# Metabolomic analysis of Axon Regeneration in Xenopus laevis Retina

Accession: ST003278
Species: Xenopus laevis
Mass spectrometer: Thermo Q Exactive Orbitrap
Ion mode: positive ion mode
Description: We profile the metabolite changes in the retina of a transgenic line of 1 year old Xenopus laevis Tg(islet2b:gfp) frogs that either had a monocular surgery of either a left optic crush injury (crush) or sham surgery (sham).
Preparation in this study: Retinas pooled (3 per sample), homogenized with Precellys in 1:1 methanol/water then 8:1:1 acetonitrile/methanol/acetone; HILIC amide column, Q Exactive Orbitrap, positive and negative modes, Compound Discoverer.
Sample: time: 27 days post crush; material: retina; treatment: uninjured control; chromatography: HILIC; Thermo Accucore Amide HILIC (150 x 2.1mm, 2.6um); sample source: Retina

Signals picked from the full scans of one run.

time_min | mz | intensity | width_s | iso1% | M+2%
2.31 | 114.1278 | 3.9e5 | 5 | - | -
2.31 | 570.4560 | 3.8e5 | 4 | - | -
2.31 | 443.3330 | 3.8e5 | 4 | - | -
2.31 | 401.2863 | 3.8e5 | 6 | - | -
2.31 | 452.3204 | 3.7e5 | 4 | - | -
2.31 | 177.0655 | 3.6e5 | 3 | - | -
2.31 | 531.3854 | 3.6e5 | 13 | - | -
2.31 | 648.3782 | 3.6e5 | 4 | - | -
2.31 | 146.9800 | 3.6e5 | 4 | - | -
2.31 | 604.4399 | 3.5e5 | 7 | - | -
2.31 | 129.1385 | 3.5e5 | 4 | - | -
2.31 | 713.4420 | 3.4e5 | 4 | - | -
2.31 | 106.0653 | 3.4e5 | 5 | - | -
2.31 | 479.0944 | 3.4e5 | 5 | - | -
2.31 | 573.2964 | 3.4e5 | 7 | - | -
2.31 | 416.2843 | 3.3e5 | 4 | - | -
2.31 | 472.3623 | 3.3e5 | 4 | - | -
2.31 | 484.3826 | 3.3e5 | 5 | - | -
2.31 | 590.4248 | 3.1e5 | 4 | - | -
2.31 | 389.2502 | 3.1e5 | 4 | - | -
2.31 | 376.3563 | 3.1e5 | 5 | - | -
2.31 | 440.4086 | 3.0e5 | 5 | - | -
2.31 | 830.5004 | 3.0e5 | 5 | - | -
2.31 | 462.2408 | 2.9e5 | 6 | - | -
2.31 | 658.5081 | 2.9e5 | 5 | - | -
2.31 | 244.1901 | 2.9e5 | 5 | - | -
2.31 | 215.1248 | 2.9e5 | 4 | - | -
2.31 | 657.3652 | 2.9e5 | 4 | - | -
2.31 | 410.3465 | 2.9e5 | 4 | - | -
2.31 | 391.1922 | 2.9e5 | 7 | - | -
2.31 | 614.4820 | 2.9e5 | 5 | - | -
2.31 | 692.4042 | 2.8e5 | 5 | - | -
2.31 | 747.4028 | 2.8e5 | 6 | - | -
2.31 | 736.4302 | 2.8e5 | 3 | - | -
2.31 | 550.3488 | 2.8e5 | 5 | - | -
2.31 | 434.2656 | 2.7e5 | 4 | - | -
2.31 | 441.1757 | 2.7e5 | 5 | - | -
2.31 | 97.0763 | 2.6e5 | 5 | - | -
2.31 | 359.2215 | 2.6e5 | 4 | - | -
2.31 | 504.3361 | 2.6e5 | 8 | - | -
2.31 | 542.4244 | 2.6e5 | 3 | - | -
2.31 | 108.0809 | 2.5e5 | 5 | - | -
2.31 | 454.3724 | 2.5e5 | 5 | - | -
2.31 | 336.2734 | 2.4e5 | 6 | - | -
2.31 | 498.3986 | 2.4e5 | 5 | - | -
2.31 | 586.4505 | 2.4e5 | 7 | - | -
2.31 | 422.3829 | 2.3e5 | 5 | - | -
2.31 | 148.0965 | 2.3e5 | 5 | - | -
2.31 | 396.3310 | 2.3e5 | 5 | - | -
2.31 | 600.4666 | 2.3e5 | 4 | - | -
2.31 | 440.3569 | 2.3e5 | 4 | - | -
2.31 | 394.3223 | 2.2e5 | 5 | - | -
2.31 | 280.1901 | 2.2e5 | 5 | - | -
2.31 | 428.3360 | 2.1e5 | 7 | - | -
2.31 | 97.0399 | 2.1e5 | 5 | - | -
2.31 | 366.3205 | 2.1e5 | 8 | - | -
2.31 | 536.3640 | 2.1e5 | 5 | - | -
2.31 | 701.3911 | 2.1e5 | 8 | - | -
2.33 | 182.1900 | 4.5e5 | 6 | - | -
2.42 | 212.1490 | 2.2e6 | 3 | - | -
2.42 | 195.1225 | 2.1e6 | 3 | - | -
2.42 | 75.1004 | 2.1e6 | 3 | - | -
2.42 | 270.2788 | 2.1e6 | 3 | - | -
2.42 | 368.4245 | 2.1e6 | 3 | 19 | -
2.42 | 81.0453 | 2.1e6 | 3 | - | -
2.42 | 69.0454 | 2.1e6 | 3 | - | -
2.42 | 103.0951 | 2.1e6 | 3 | - | -
2.42 | 277.1046 | 2.1e6 | 3 | - | -
2.42 | 208.1177 | 2.1e6 | 3 | - | -
2.42 | 366.2917 | 2.1e6 | 3 | 28 | 28
2.42 | 597.3391 | 2.1e6 | 3 | 30 | -
2.42 | 119.1181 | 2.0e6 | 3 | - | -
2.42 | 312.2892 | 2.0e6 | 3 | 16 | -
2.42 | 654.3970 | 2.0e6 | 3 | 43 | 29
2.42 | 296.2943 | 2.0e6 | 3 | - | -
2.42 | 453.2089 | 2.0e6 | 3 | 17 | -
2.42 | 328.2324 | 1.9e6 | 3 | 23 | 15
2.42 | 522.3186 | 1.9e6 | 3 | 28 | 27
2.42 | 641.3654 | 1.9e6 | 3 | 34 | -
2.42 | 123.0792 | 1.9e6 | 3 | - | -
2.42 | 698.4232 | 1.9e6 | 3 | 31 | 29
2.42 | 313.3207 | 1.9e6 | 3 | - | -
2.42 | 564.3582 | 1.9e6 | 3 | 28 | -
2.42 | 348.3256 | 1.8e6 | 3 | - | -
2.42 | 553.3131 | 1.8e6 | 3 | 34 | -
2.42 | 153.1385 | 1.8e6 | 3 | - | -
2.42 | 127.1230 | 1.7e6 | 3 | - | -
2.42 | 388.3931 | 1.7e6 | 3 | 35 | -
2.42 | 130.1590 | 1.7e6 | 3 | - | -
2.42 | 414.3360 | 1.7e6 | 3 | 32 | -
2.42 | 102.1281 | 1.7e6 | 3 | - | -
2.42 | 242.2839 | 1.7e6 | 3 | - | -
2.42 | 371.0918 | 1.7e6 | 3 | 33 | -
2.42 | 240.1802 | 1.6e6 | 3 | - | -
2.42 | 270.3151 | 1.6e6 | 3 | - | -
2.42 | 631.3002 | 1.6e6 | 3 | 31 | 37
2.42 | 493.3128 | 1.6e6 | 3 | 28 | -
2.42 | 271.2741 | 1.6e6 | 3 | - | -
2.42 | 708.4883 | 1.5e6 | 3 | 32 | -
2.42 | 91.0546 | 1.5e6 | 3 | - | -
